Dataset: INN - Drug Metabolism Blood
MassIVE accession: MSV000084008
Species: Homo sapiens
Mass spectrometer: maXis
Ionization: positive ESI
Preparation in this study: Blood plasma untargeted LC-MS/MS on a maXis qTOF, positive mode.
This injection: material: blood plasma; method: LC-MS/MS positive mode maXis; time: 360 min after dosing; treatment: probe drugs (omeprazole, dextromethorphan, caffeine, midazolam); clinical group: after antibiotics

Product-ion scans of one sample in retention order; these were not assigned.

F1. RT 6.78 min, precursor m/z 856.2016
m/z = 80.950, 117.094, 224.069, 355.070, 423.229, 519.174, 542.110, 616.965, 685.465, 686.998, 777.330, 830.267, 853.593, 856.207
height = 16, 18, 15, 18, 12, 14, 11, 11, 11, 14, 11, 12, 13, 100

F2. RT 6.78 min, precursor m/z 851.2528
m/z = 167.063, 223.063, 282.054, 297.084, 307.006, 355.071, 356.068, 371.109, 372.093, 378.883, 429.090, 445.112, 520.120, 655.273
height = 29, 33, 37, 32, 31, 80, 67, 100, 43, 29, 42, 66, 30, 31

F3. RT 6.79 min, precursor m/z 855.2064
m/z = 223.064, 225.069, 297.084, 299.066, 355.071, 356.068, 357.066, 358.068, 359.021, 371.100, 431.096, 520.138, 685.417, 855.206
height = 7, 6, 6, 14, 21, 9, 9, 7, 6, 12, 10, 7, 6, 100

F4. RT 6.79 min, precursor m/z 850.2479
m/z = 223.062, 267.001, 297.081, 355.070, 356.068, 357.055, 359.019, 371.103, 372.099, 373.099, 429.084, 445.123, 679.539, 829.493
height = 24, 53, 43, 100, 28, 21, 38, 85, 38, 31, 47, 72, 21, 22

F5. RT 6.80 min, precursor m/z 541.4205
m/z = 141.088, 196.851, 196.873, 204.986, 219.009, 254.832, 282.275, 283.258, 283.280, 327.208, 412.921, 492.048, 538.564, 541.420
height = 7, 7, 11, 9, 9, 10, 13, 14, 11, 10, 7, 7, 7, 100

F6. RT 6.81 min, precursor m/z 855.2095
m/z = 254.829, 283.046, 353.989, 355.069, 356.059, 357.071, 371.100, 372.107, 373.113, 429.085, 431.082, 446.126, 447.115, 855.210
height = 7, 5, 6, 22, 4, 7, 18, 14, 8, 6, 5, 6, 13, 100

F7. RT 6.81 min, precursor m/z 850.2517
m/z = 207.033, 225.044, 299.061, 341.015, 355.073, 356.071, 357.072, 371.101, 372.032, 373.094, 415.028, 429.079, 445.125, 447.123
height = 30, 21, 38, 21, 100, 19, 26, 70, 18, 31, 20, 37, 48, 23

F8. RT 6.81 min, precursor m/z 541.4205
m/z = 80.948, 137.090, 170.030, 223.067, 256.818, 256.990, 282.271, 336.371, 360.987, 366.270, 369.237, 457.861, 526.427, 541.424
height = 12, 10, 11, 9, 10, 10, 11, 12, 11, 9, 14, 10, 10, 100

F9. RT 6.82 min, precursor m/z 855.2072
m/z = 266.994, 283.049, 355.085, 356.070, 357.069, 371.103, 372.092, 373.098, 429.093, 430.085, 447.118, 506.108, 520.127, 855.209
height = 9, 7, 7, 13, 10, 18, 8, 11, 9, 7, 12, 10, 9, 100

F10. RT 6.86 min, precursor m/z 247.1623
m/z = 80.949, 82.948, 119.971, 123.056, 124.088, 125.087, 148.090, 163.980, 206.140, 230.139, 235.902
height = 14, 4, 3, 3, 100, 7, 5, 3, 11, 4, 3

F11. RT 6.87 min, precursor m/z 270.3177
m/z = 80.951, 182.092, 186.220, 189.999, 270.316
height = 7, 7, 11, 7, 100

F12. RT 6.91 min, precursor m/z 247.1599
m/z = 80.952, 90.979, 117.960, 124.087, 125.092, 132.991, 136.056, 148.088, 166.118, 188.033, 189.119, 206.131, 228.232, 235.892
height = 3, 3, 4, 100, 11, 3, 3, 10, 3, 3, 3, 3, 5, 3

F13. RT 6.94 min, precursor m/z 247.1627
m/z = 80.951, 90.977, 120.081, 124.088, 125.090, 125.850, 126.094, 129.986, 149.089, 165.113, 166.110, 189.113, 247.166
height = 11, 3, 5, 100, 13, 3, 5, 5, 4, 4, 4, 10, 13

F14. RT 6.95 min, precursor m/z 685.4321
m/z = 159.998, 222.849, 241.118, 242.861, 278.958, 308.818, 332.100, 385.186, 386.867, 437.199, 465.010, 600.722, 638.743, 685.434
height = 11, 8, 8, 6, 7, 8, 8, 7, 8, 10, 10, 7, 7, 100

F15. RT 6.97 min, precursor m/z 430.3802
m/z = 151.074, 163.105, 164.081, 165.089, 177.084, 204.891, 205.122, 223.948, 291.228, 317.965, 327.174, 371.152, 387.335, 430.378
height = 17, 18, 19, 80, 22, 12, 16, 12, 12, 14, 14, 22, 12, 100

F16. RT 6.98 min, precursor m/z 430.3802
m/z = 121.071, 163.109, 164.082, 165.092, 166.092, 177.092, 191.103, 205.122, 206.121, 219.136, 233.151, 289.216, 311.289, 430.380
height = 3, 4, 10, 61, 4, 6, 3, 10, 5, 4, 5, 4, 3, 100

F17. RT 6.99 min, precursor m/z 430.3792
m/z = 163.114, 164.082, 165.091, 166.093, 175.111, 177.087, 187.148, 191.107, 201.127, 205.119, 219.139, 247.167, 428.318, 430.381
height = 6, 9, 42, 4, 3, 2, 2, 5, 3, 5, 5, 2, 3, 100

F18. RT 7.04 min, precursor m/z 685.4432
m/z = 106.959, 242.842, 261.147, 405.070, 465.754, 550.991, 569.451, 621.477, 625.479, 682.346, 683.382, 683.432, 683.529, 685.437
height = 5, 8, 6, 9, 5, 9, 5, 6, 6, 6, 7, 6, 6, 100

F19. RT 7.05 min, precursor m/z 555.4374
m/z = 158.965, 184.892, 186.994, 208.887, 282.989, 288.897, 298.271, 325.226, 332.071, 359.302, 384.872, 535.517, 552.632, 555.441
height = 8, 9, 8, 11, 12, 8, 10, 9, 9, 10, 10, 8, 18, 100

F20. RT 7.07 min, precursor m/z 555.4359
m/z = 80.948, 203.139, 207.062, 216.923, 437.187, 442.229, 484.189, 552.385, 552.636, 553.312, 553.382, 553.475, 553.651, 555.439
height = 11, 10, 9, 8, 18, 9, 8, 14, 24, 21, 9, 12, 12, 100

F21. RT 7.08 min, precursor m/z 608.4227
m/z = 82.947, 107.969, 201.042, 206.887, 219.180, 323.124, 343.910, 370.895, 440.988, 550.605, 577.408, 605.449, 606.409, 608.418
height = 7, 8, 7, 8, 10, 7, 8, 7, 8, 9, 10, 7, 7, 100

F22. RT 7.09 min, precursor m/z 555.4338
m/z = 90.976, 191.066, 196.872, 216.031, 242.993, 265.178, 274.831, 276.840, 363.800, 381.309, 392.981, 551.621, 552.632, 555.435
height = 16, 10, 11, 12, 10, 10, 12, 8, 7, 12, 8, 8, 20, 100

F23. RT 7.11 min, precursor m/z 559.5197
m/z = 80.949, 130.993, 216.924, 273.176, 302.012, 323.083, 329.188, 329.242, 371.176, 459.735, 536.988, 557.287, 557.469, 559.521
height = 13, 11, 22, 12, 12, 12, 10, 10, 11, 10, 10, 13, 16, 100

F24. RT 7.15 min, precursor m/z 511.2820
m/z = 80.944, 82.923, 90.977, 140.972, 142.939, 161.003, 246.932, 254.232, 256.817, 438.299, 454.322, 509.309, 509.349, 509.509
height = 10, 8, 11, 10, 100, 10, 10, 9, 10, 9, 12, 9, 9, 12

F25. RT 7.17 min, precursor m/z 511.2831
m/z = 101.073, 140.904, 142.940, 148.983, 191.032, 194.891, 260.888, 345.888, 356.969, 384.298, 408.946, 508.276, 509.188, 509.259
height = 10, 10, 100, 9, 10, 9, 9, 9, 11, 10, 9, 9, 10, 13

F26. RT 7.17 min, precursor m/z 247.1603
m/z = 80.947, 90.981, 124.088, 125.088, 126.064, 134.960, 148.087, 187.987, 206.072, 206.140, 216.089, 217.891
height = 9, 6, 100, 13, 6, 5, 11, 4, 6, 15, 5, 10

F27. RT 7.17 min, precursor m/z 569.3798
m/z = 107.965, 164.921, 191.030, 200.895, 208.891, 216.926, 274.879, 284.964, 337.985, 409.215, 416.974, 468.351, 487.490, 567.268
height = 9, 100, 8, 8, 9, 9, 8, 9, 7, 8, 10, 10, 9, 16

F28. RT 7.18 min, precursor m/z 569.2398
m/z = 119.073, 158.913, 164.921, 172.983, 200.898, 202.899, 274.875, 327.338, 358.349, 512.208, 526.001, 566.395, 567.407, 569.234
height = 9, 11, 100, 11, 36, 11, 9, 10, 9, 11, 11, 10, 12, 11

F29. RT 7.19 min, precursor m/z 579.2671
m/z = 133.976, 164.921, 166.919, 170.030, 171.101, 196.995, 251.126, 268.049, 279.925, 283.264, 438.400, 545.339, 561.462, 577.372
height = 13, 100, 8, 10, 13, 9, 8, 10, 11, 10, 8, 9, 12, 11

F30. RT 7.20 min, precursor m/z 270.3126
m/z = 123.089, 140.901, 186.224, 200.093, 254.147, 254.244, 268.262, 270.315
height = 6, 6, 9, 9, 6, 28, 6, 100
